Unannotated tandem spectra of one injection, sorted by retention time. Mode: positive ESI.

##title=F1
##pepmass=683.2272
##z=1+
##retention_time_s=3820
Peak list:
1) 665.675 <100>
2) 537.630 <90>
3) 552.700 <73>
4) 664.725 <65>
5) 311.343 <57>
6) 297.342 <35>
7) 627.663 <34>
8) 666.794 <28>
9) 620.683 <26>
10) 309.233 <25>
11) 625.658 <25>
12) 314.364 <24>
13) 397.447 <23>
14) 626.699 <22>
15) 264.245 <19>
16) 577.869 <19>
17) 623.551 <17>
18) 315.020 <16>
19) 265.136 <14>
20) 340.654 <13>
21) 356.331 <12>
22) 454.748 <12>
23) 654.744 <12>
24) 585.618 <11>
25) 499.330 <11>
26) 394.372 <10>
27) 578.776 <9>
28) 436.667 <9>

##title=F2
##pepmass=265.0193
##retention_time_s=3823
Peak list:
1) 265.020 <100>
2) 222.977 <29>
3) 223.978 <7>

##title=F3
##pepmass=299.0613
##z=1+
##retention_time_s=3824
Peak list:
1) 163.896 <100>
2) 137.982 <74>
3) 204.017 <72>
4) 233.098 <66>

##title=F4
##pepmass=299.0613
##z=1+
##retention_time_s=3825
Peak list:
1) 281.235 <100>
2) 253.157 <93>
3) 257.078 <44>
4) 263.179 <41>
5) 282.073 <40>
6) 199.090 <39>
7) 185.184 <37>
8) 209.040 <32>
9) 211.016 <31>
10) 140.976 <28>
11) 239.234 <25>
12) 152.990 <22>
13) 169.038 <21>
14) 243.156 <20>
15) 191.196 <20>
16) 253.891 <20>
17) 154.110 <16>
18) 227.221 <16>
19) 185.923 <15>
20) 171.031 <15>
21) 229.040 <14>
22) 265.260 <14>
23) 155.139 <14>
24) 226.026 <12>
25) 137.132 <9>
26) 181.062 <9>
27) 215.175 <8>
28) 213.095 <7>

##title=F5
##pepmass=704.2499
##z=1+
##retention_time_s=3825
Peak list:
1) 184.073 <100>
2) 223.081 <8>
3) 227.040 <6>
4) 149.045 <6>
5) 221.085 <4>
6) 151.042 <4>
7) 225.042 <4>
8) 283.048 <4>
9) 222.084 <3>
10) 241.092 <3>
11) 224.083 <3>
12) 226.042 <3>
13) 297.102 <2>
14) 228.040 <2>
15) 229.035 <2>

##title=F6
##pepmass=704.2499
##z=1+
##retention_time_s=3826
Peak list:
1) 184.016 <100>
2) 687.418 <38>
3) 686.710 <32>
4) 373.262 <30>
5) 685.766 <24>
6) 371.240 <21>
7) 297.163 <21>
8) 223.135 <18>
9) 372.236 <18>
10) 299.187 <14>
11) 563.677 <14>
12) 298.155 <13>
13) 222.150 <11>
14) 392.436 <11>
15) 225.087 <10>
16) 374.329 <9>
17) 644.693 <8>
18) 370.294 <8>
19) 221.063 <8>
20) 296.091 <7>
21) 300.168 <6>
22) 224.145 <6>
23) 184.961 <6>
24) 643.669 <5>
25) 365.326 <5>
26) 209.053 <5>
27) 227.095 <4>
28) 375.292 <4>

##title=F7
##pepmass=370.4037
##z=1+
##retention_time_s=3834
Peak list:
1) 355.104 <100>
2) 259.200 <29>
3) 268.281 <26>
4) 283.314 <20>
5) 241.166 <12>
6) 300.370 <10>
7) 301.180 <9>
8) 129.056 <9>
9) 147.069 <7>
10) 310.836 <6>
11) 97.015 <4>
12) 181.167 <4>
13) 282.284 <3>
14) 302.146 <3>
15) 272.329 <3>
16) 149.170 <3>
17) 157.030 <3>
18) 111.070 <2>
19) 240.080 <2>

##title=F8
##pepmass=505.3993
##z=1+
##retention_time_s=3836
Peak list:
1) 487.530 <100>
2) 488.505 <19>
3) 469.702 <13>
4) 431.468 <9>
5) 123.003 <7>
6) 365.357 <7>
7) 375.280 <5>
8) 379.402 <5>
9) 151.196 <5>
10) 417.385 <4>
11) 111.117 <4>
12) 153.129 <4>
13) 311.367 <3>
14) 393.380 <3>
15) 177.121 <3>
16) 429.405 <3>
17) 124.998 <3>
18) 449.706 <3>
19) 127.052 <3>
20) 235.285 <3>
21) 269.254 <3>
22) 439.697 <3>
23) 444.989 <2>
24) 283.123 <2>
25) 119.126 <2>
26) 207.199 <2>
27) 378.467 <2>
28) 459.736 <2>

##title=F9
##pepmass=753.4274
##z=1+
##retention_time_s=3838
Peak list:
1) 379.369 <100>
2) 361.408 <38>
3) 736.373 <27>
4) 340.003 <22>
5) 735.133 <4>

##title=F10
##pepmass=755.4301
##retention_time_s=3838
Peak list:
1) 379.437 <100>
2) 381.445 <70>
3) 380.432 <68>
4) 738.457 <62>
5) 363.434 <24>
6) 342.061 <24>
7) 340.098 <23>
8) 341.176 <14>
9) 695.592 <10>
10) 736.632 <7>
11) 737.393 <6>
12) 670.851 <4>
13) 624.909 <4>
14) 221.112 <3>
15) 696.537 <3>
16) 571.557 <2>
17) 139.102 <2>
18) 579.672 <2>
19) 236.192 <2>

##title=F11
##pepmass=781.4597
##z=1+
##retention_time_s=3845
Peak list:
1) 184.073 <100>
2) 146.982 <36>
3) 164.008 <24>
4) 413.310 <17>
5) 120.966 <15>
6) 597.482 <14>
7) 390.309 <13>
8) 413.813 <11>
9) 404.305 <11>
10) 598.544 <11>
11) 737.545 <10>
12) 598.507 <10>
13) 738.553 <9>
14) 389.306 <9>
15) 575.503 <8>
16) 185.078 <8>
17) 404.808 <6>
18) 576.506 <5>
19) 264.269 <5>
20) 639.569 <4>
21) 95.085 <4>
22) 405.305 <4>
23) 465.249 <4>
24) 441.237 <4>
25) 656.633 <3>
26) 121.101 <3>
27) 617.597 <3>
28) 411.115 <3>

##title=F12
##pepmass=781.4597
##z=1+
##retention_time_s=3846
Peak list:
1) 721.620 <100>
2) 392.349 <75>
3) 722.639 <69>
4) 737.722 <62>
5) 393.317 <50>
6) 738.703 <27>
7) 390.420 <23>
8) 389.415 <22>
9) 762.978 <22>
10) 640.796 <21>
11) 763.825 <19>
12) 420.438 <17>
13) 746.886 <17>
14) 597.618 <17>
15) 421.417 <16>
16) 413.703 <14>
17) 656.754 <12>
18) 183.992 <12>
19) 598.669 <9>
20) 657.773 <8>
21) 617.877 <7>
22) 764.829 <6>
23) 361.410 <6>
24) 639.906 <5>
25) 362.291 <4>
26) 696.855 <4>
27) 642.510 <4>
28) 442.352 <3>

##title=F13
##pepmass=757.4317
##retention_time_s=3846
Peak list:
1) 697.588 <100>
2) 698.682 <51>
3) 381.467 <32>
4) 739.786 <28>
5) 738.829 <24>
6) 380.448 <20>
7) 183.971 <19>
8) 740.534 <13>
9) 573.614 <12>
10) 343.109 <12>
11) 364.445 <9>
12) 672.788 <9>
13) 625.820 <8>
14) 616.725 <8>
15) 640.865 <8>
16) 552.616 <7>
17) 615.898 <7>
18) 574.611 <7>
19) 727.804 <6>
20) 721.823 <5>
21) 668.763 <5>
22) 459.352 <5>
23) 594.779 <5>
24) 713.657 <4>
25) 736.344 <4>
26) 341.153 <4>
27) 622.146 <4>
28) 580.578 <4>

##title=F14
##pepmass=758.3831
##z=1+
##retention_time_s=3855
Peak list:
1) 183.987 <100>
2) 420.450 <25>
3) 421.451 <23>
4) 741.758 <20>
5) 392.395 <17>
6) 699.648 <9>
7) 393.360 <9>
8) 740.771 <8>
9) 364.321 <6>
10) 340.360 <5>
11) 367.357 <5>
12) 605.699 <5>
13) 185.043 <5>
14) 339.328 <4>
15) 448.502 <4>
16) 281.180 <4>
17) 282.074 <4>
18) 635.709 <4>
19) 504.214 <4>
20) 390.347 <4>
21) 365.306 <3>
22) 430.180 <3>
23) 391.372 <3>
24) 446.531 <2>
25) 449.481 <2>
26) 395.392 <2>

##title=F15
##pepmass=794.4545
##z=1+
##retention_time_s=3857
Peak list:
1) 735.614 <100>
2) 264.235 <25>
3) 184.001 <25>
4) 614.707 <25>
5) 653.752 <24>
6) 632.655 <7>
7) 616.828 <6>
8) 734.469 <6>
9) 776.850 <5>
10) 434.454 <5>
11) 611.742 <4>
12) 652.927 <3>
13) 775.836 <2>
14) 614.078 <2>
15) 764.616 <2>
16) 777.782 <2>

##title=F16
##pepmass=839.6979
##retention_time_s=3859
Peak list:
1) 184.009 <100>
2) 821.783 <34>
3) 780.746 <32>
4) 792.776 <18>
5) 762.704 <12>
6) 779.748 <8>
7) 184.826 <3>
8) 654.730 <3>
9) 754.723 <3>

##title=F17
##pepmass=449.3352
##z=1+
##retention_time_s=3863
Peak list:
1) 351.381 <100>
2) 350.377 <77>
3) 149.023 <72>
4) 150.026 <61>
5) 95.085 <60>
6) 399.912 <34>
7) 111.116 <33>
8) 250.293 <31>
9) 330.333 <30>
10) 116.936 <29>
11) 353.957 <28>
12) 250.796 <28>
13) 277.171 <26>
14) 116.858 <26>
15) 348.778 <25>
16) 92.038 <24>
17) 213.994 <24>
18) 97.067 <22>

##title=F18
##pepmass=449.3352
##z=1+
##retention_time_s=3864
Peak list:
1) 431.520 <100>
2) 291.282 <85>
3) 141.047 <70>
4) 290.278 <57>
5) 142.095 <48>
6) 309.343 <41>
7) 85.081 <26>
8) 289.226 <24>
9) 308.257 <22>
10) 137.114 <15>
11) 151.080 <14>
12) 413.444 <14>
13) 143.122 <13>
14) 379.410 <12>
15) 148.958 <11>
16) 343.133 <11>
17) 83.001 <10>
18) 419.292 <9>
19) 86.060 <9>
20) 391.405 <7>
21) 237.267 <6>
22) 100.116 <5>
23) 432.527 <5>
24) 295.251 <5>
25) 440.063 <5>
26) 161.818 <5>
27) 169.181 <5>
28) 417.438 <4>

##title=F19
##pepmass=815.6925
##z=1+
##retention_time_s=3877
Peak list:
1) 184.021 <100>
2) 797.830 <19>
3) 185.018 <15>
4) 185.991 <5>
5) 797.205 <2>

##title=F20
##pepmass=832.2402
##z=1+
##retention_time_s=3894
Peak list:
1) 355.070 <100>
2) 221.084 <49>
3) 281.051 <45>
4) 299.062 <41>
5) 149.045 <34>
6) 285.010 <27>
7) 415.037 <25>
8) 341.018 <24>
9) 359.029 <23>
10) 225.043 <20>
11) 239.095 <18>
12) 400.985 <12>
13) 344.977 <11>
14) 266.999 <8>
15) 184.073 <7>
16) 429.089 <6>
17) 167.055 <6>
18) 326.966 <6>
19) 147.066 <5>
20) 418.995 <5>
21) 207.033 <4>
22) 460.952 <2>
23) 489.056 <2>

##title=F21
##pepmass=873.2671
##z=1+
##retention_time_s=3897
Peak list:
1) 813.784 <100>
2) 814.787 <47>
3) 687.888 <39>
4) 184.062 <28>
5) 855.845 <26>
6) 854.974 <26>
7) 492.497 <25>
8) 599.631 <17>
9) 813.159 <17>
10) 688.879 <12>
11) 689.657 <9>
12) 490.562 <7>
13) 506.527 <7>
14) 590.812 <6>
15) 771.863 <6>
16) 810.903 <6>
17) 829.835 <5>
18) 839.076 <5>
19) 617.644 <5>
20) 504.514 <5>
21) 478.493 <5>
22) 565.714 <4>
23) 515.653 <4>
24) 637.394 <4>
25) 575.712 <4>
26) 742.002 <4>
27) 830.783 <4>
28) 511.726 <4>

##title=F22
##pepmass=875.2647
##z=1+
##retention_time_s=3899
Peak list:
1) 184.073 <100>
2) 733.609 <29>
3) 164.008 <15>
4) 734.614 <14>
5) 120.966 <9>
6) 711.630 <6>
7) 125.000 <4>
8) 425.396 <3>
9) 712.628 <3>
10) 831.577 <3>
11) 674.517 <3>
12) 185.077 <3>
13) 692.539 <2>
14) 104.107 <2>
15) 816.510 <2>

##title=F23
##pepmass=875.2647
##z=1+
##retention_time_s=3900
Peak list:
1) 831.659 <100>
2) 733.752 <99>
3) 734.738 <41>
4) 832.759 <38>
5) 816.589 <32>
6) 689.738 <27>
7) 637.494 <26>
8) 184.048 <20>
9) 857.899 <19>
10) 815.675 <17>
11) 639.414 <10>
12) 856.871 <10>
13) 601.664 <9>
14) 751.828 <7>
15) 492.525 <6>
16) 815.000 <6>
17) 692.753 <5>
18) 752.969 <4>
19) 798.650 <4>
20) 845.802 <3>
21) 691.779 <3>
22) 506.393 <3>
23) 575.712 <3>
24) 185.015 <3>
25) 590.461 <3>
26) 612.593 <3>
27) 690.682 <3>
28) 837.037 <3>

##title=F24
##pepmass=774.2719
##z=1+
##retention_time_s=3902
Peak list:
1) 184.073 <100>
2) 221.084 <85>
3) 225.043 <51>
4) 149.045 <48>
5) 239.095 <33>
6) 281.051 <24>
7) 299.062 <23>
8) 222.085 <22>
9) 223.081 <21>
10) 295.103 <18>
11) 227.039 <16>
12) 226.043 <14>
13) 283.048 <12>
14) 301.059 <11>
15) 207.032 <11>
16) 241.092 <10>
17) 282.052 <9>
18) 300.062 <9>
19) 240.095 <8>
20) 167.056 <8>
21) 147.066 <8>
22) 297.101 <7>
23) 296.104 <7>
24) 151.041 <7>
25) 355.070 <6>
26) 150.044 <6>
27) 369.122 <5>
28) 357.068 <5>

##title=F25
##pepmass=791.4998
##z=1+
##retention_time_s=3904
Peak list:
1) 184.045 <100>
2) 435.512 <68>
3) 417.510 <35>
4) 606.711 <27>
5) 185.037 <20>
6) 321.979 <13>
7) 773.917 <9>
8) 772.938 <8>
9) 186.087 <7>
10) 666.792 <6>
11) 605.800 <6>
12) 774.700 <5>
13) 761.769 <4>
14) 667.848 <4>
15) 649.778 <3>
16) 747.701 <3>
17) 650.768 <2>

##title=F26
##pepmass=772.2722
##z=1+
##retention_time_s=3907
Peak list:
1) 221.084 <100>
2) 225.043 <66>
3) 149.045 <48>
4) 239.095 <38>
5) 281.051 <35>
6) 299.062 <33>
7) 295.103 <28>
8) 207.032 <13>
9) 369.122 <11>
10) 355.070 <11>
11) 147.066 <8>
12) 167.055 <8>
13) 209.012 <4>
14) 184.073 <3>
15) 313.113 <3>
16) 285.010 <3>

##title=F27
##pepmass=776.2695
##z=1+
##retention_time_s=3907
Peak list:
1) 221.084 <100>
2) 149.045 <75>
3) 184.073 <73>
4) 225.043 <71>
5) 223.081 <65>
6) 227.039 <44>
7) 222.085 <44>
8) 239.095 <40>
9) 226.043 <31>
10) 301.059 <29>
11) 283.048 <28>
12) 151.041 <28>
13) 241.092 <27>
14) 299.062 <23>
15) 297.100 <22>
16) 281.051 <21>
17) 240.095 <17>
18) 300.062 <16>
19) 282.051 <16>
20) 295.102 <16>
21) 207.032 <13>
22) 150.044 <13>
23) 224.082 <13>
24) 147.065 <13>
25) 167.055 <11>
26) 284.048 <11>
27) 296.104 <11>
28) 652.598 <10>

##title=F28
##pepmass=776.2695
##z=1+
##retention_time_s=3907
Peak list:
1) 371.156 <100>
2) 221.057 <80>
3) 297.085 <67>
4) 223.068 <62>
5) 295.130 <52>
6) 222.091 <47>
7) 296.112 <44>
8) 759.444 <42>
9) 372.262 <42>
10) 369.209 <41>
11) 370.205 <40>
12) 652.735 <37>
13) 373.197 <34>
14) 298.164 <28>
15) 299.120 <24>
16) 224.064 <21>
17) 225.026 <20>
18) 283.097 <19>
19) 207.092 <18>
20) 184.022 <14>
21) 227.021 <14>
22) 209.016 <14>
23) 282.050 <13>
24) 281.041 <13>
25) 226.039 <12>
26) 208.005 <12>
27) 445.210 <12>
28) 758.817 <11>

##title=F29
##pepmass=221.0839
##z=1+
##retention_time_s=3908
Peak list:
1) 203.183 <100>
2) 139.148 <23>
3) 211.024 <11>
4) 165.046 <11>
5) 179.097 <9>
6) 207.011 <9>
7) 185.134 <8>
8) 179.926 <7>
9) 97.110 <6>
10) 177.138 <5>
11) 142.092 <5>
12) 205.123 <5>
13) 163.167 <4>
14) 67.039 <2>
15) 136.087 <2>

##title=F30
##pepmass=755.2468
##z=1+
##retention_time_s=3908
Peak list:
1) 146.982 <100>
2) 184.073 <72>
3) 571.470 <37>
4) 549.483 <33>
5) 572.478 <20>
6) 630.596 <10>
7) 667.612 <10>
8) 265.067 <9>
9) 109.957 <8>
10) 277.189 <8>
11) 93.039 <8>
12) 155.076 <8>
13) 628.130 <8>
14) 546.495 <8>
15) 223.229 <8>

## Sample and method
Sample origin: Homo sapiens
Acquired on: LTQ Orbitrap Velos
This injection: treatment: mock infection (no virus); method: lipidomics LC-MS/MS, positive mode, HSS T3, LTQ Orbitrap Velos; time: 12 h; material: primary lung fibroblasts
Project: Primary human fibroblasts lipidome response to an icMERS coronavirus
